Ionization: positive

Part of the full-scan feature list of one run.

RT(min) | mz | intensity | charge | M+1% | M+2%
9.01 | 171.999 | 1.2e1 | - | - | -
9.01 | 156.966 | 1.0e1 | - | - | -
9.02 | 115.967 | 1.9e1 | - | - | -
9.03 | 100.509 | 1.9e1 | - | - | -
9.03 | 112.964 | 1.8e1 | - | - | -
9.03 | 159.972 | 1.3e1 | - | - | -
9.04 | 169.981 | 2.0e1 | - | - | -
9.05 | 241.888 | 1.6e1 | - | - | -
9.05 | 258.897 | 9.4e0 | - | - | -
9.06 | 184.997 | 1.7e1 | - | - | -
9.06 | 113.017 | 9.1e0 | - | - | -
9.07 | 139.992 | 1.8e1 | - | - | -
9.07 | 141.988 | 1.3e1 | - | - | -
9.09 | 121.066 | 2.0e1 | - | - | -
9.11 | 112.519 | 1.1e1 | - | - | -
9.12 | 154.996 | 1.6e1 | - | - | -
9.12 | 279.238 | 9.1e0 | - | - | -
9.12 | 111.987 | 1.8e1 | - | - | -
9.14 | 100.512 | 2.2e1 | - | - | -
9.14 | 102.020 | 1.3e1 | - | - | -
9.15 | 112.961 | 1.6e1 | - | - | -
9.15 | 159.968 | 1.1e1 | - | - | -
9.16 | 474.251 | 1.6e1 | - | - | -
9.17 | 419.239 | 1.6e1 | - | - | -
9.19 | 409.167 | 3.7e1 | - | - | -
9.19 | 158.009 | 2.5e1 | - | - | -
9.19 | 282.917 | 9.1e0 | - | - | -
9.20 | 114.973 | 1.8e1 | - | - | -
9.22 | 130.012 | 1.4e1 | - | - | -
9.23 | 474.252 | 1.9e1 | - | - | -
9.23 | 267.124 | 1.8e1 | - | - | -
9.23 | 184.989 | 1.5e1 | - | - | -
9.23 | 425.143 | 1.2e1 | - | - | -
9.25 | 145.936 | 2.0e1 | - | - | -
9.25 | 241.892 | 1.4e1 | - | - | -
9.25 | 102.015 | 1.0e1 | - | - | -
9.26 | 117.968 | 9.5e0 | - | - | -
9.27 | 113.016 | 1.2e1 | - | - | -
9.27 | 389.187 | 1.1e1 | - | - | -
9.29 | 159.970 | 1.9e1 | - | - | -
9.32 | 117.963 | 1.1e1 | - | - | -
9.34 | 169.980 | 1.7e1 | - | - | -
9.35 | 115.967 | 3.0e1 | - | - | -
9.39 | 154.997 | 1.6e1 | - | - | -
9.39 | 141.963 | 4.1e1 | - | - | -
9.39 | 143.970 | 1.9e1 | - | - | -
9.39 | 113.018 | 1.1e1 | - | - | -
9.40 | 171.995 | 1.1e1 | - | - | -
9.41 | 182.993 | 1.5e1 | - | - | -
9.44 | 128.958 | 4.3e1 | - | - | -
9.45 | 139.994 | 2.4e1 | - | - | -
9.45 | 111.988 | 2.0e1 | - | - | -
9.46 | 143.967 | 1.5e1 | - | - | -
9.47 | 117.964 | 1.2e1 | - | - | -
9.48 | 158.007 | 2.8e1 | - | - | -
9.50 | 145.931 | 1.4e1 | - | - | -
9.51 | 145.937 | 1.6e1 | - | - | -
9.51 | 236.941 | 1.0e1 | - | - | -
9.52 | 113.018 | 1.4e1 | - | - | -
9.54 | 117.960 | 1.9e1 | - | - | -
9.54 | 143.047 | 9.1e0 | - | - | -
9.55 | 100.511 | 2.6e1 | - | - | -
9.55 | 100.013 | 9.2e0 | - | - | -
9.56 | 241.893 | 2.0e1 | - | - | -
9.56 | 112.519 | 1.3e1 | - | - | -
9.58 | 169.985 | 1.6e1 | - | - | -
9.59 | 112.523 | 1.3e1 | - | - | -
9.60 | 130.012 | 1.7e1 | - | - | -
9.63 | 171.991 | 9.8e0 | - | - | -
9.65 | 169.980 | 2.0e1 | - | - | -
9.66 | 182.986 | 1.3e1 | - | - | -
9.67 | 115.971 | 2.2e1 | - | - | -
9.67 | 111.522 | 1.9e1 | - | - | -
9.67 | 172.000 | 1.6e1 | - | - | -
9.68 | 139.992 | 2.7e1 | - | - | -
9.69 | 182.977 | 1.4e1 | - | - | -
9.69 | 165.989 | 9.1e0 | - | - | -
9.73 | 141.967 | 3.8e1 | - | - | -
9.74 | 112.965 | 1.5e1 | - | - | -
9.76 | 111.523 | 2.1e1 | - | - | -
9.76 | 113.020 | 1.3e1 | - | - | -
9.76 | 100.011 | 9.1e0 | - | - | -
9.79 | 115.967 | 2.3e1 | - | - | -
9.80 | 241.889 | 2.0e1 | - | - | -
9.80 | 117.965 | 1.2e1 | - | - | -
9.81 | 112.959 | 1.3e1 | - | - | -
9.82 | 130.014 | 1.8e1 | - | - | -
9.82 | 165.991 | 1.3e1 | - | - | -
9.83 | 159.971 | 1.3e1 | - | - | -
9.83 | 139.990 | 3.0e1 | - | - | -
9.86 | 115.971 | 1.8e1 | - | - | -
9.87 | 112.521 | 1.2e1 | - | - | -
9.88 | 141.000 | 1.4e1 | - | - | -
9.91 | 112.517 | 1.1e1 | - | - | -
9.92 | 258.896 | 1.6e1 | - | - | -
9.93 | 111.521 | 2.1e1 | - | - | -
9.94 | 113.018 | 1.3e1 | - | - | -
9.94 | 199.994 | 9.1e0 | - | - | -
9.94 | 111.989 | 2.2e1 | - | - | -
9.94 | 117.963 | 1.0e1 | - | - | -
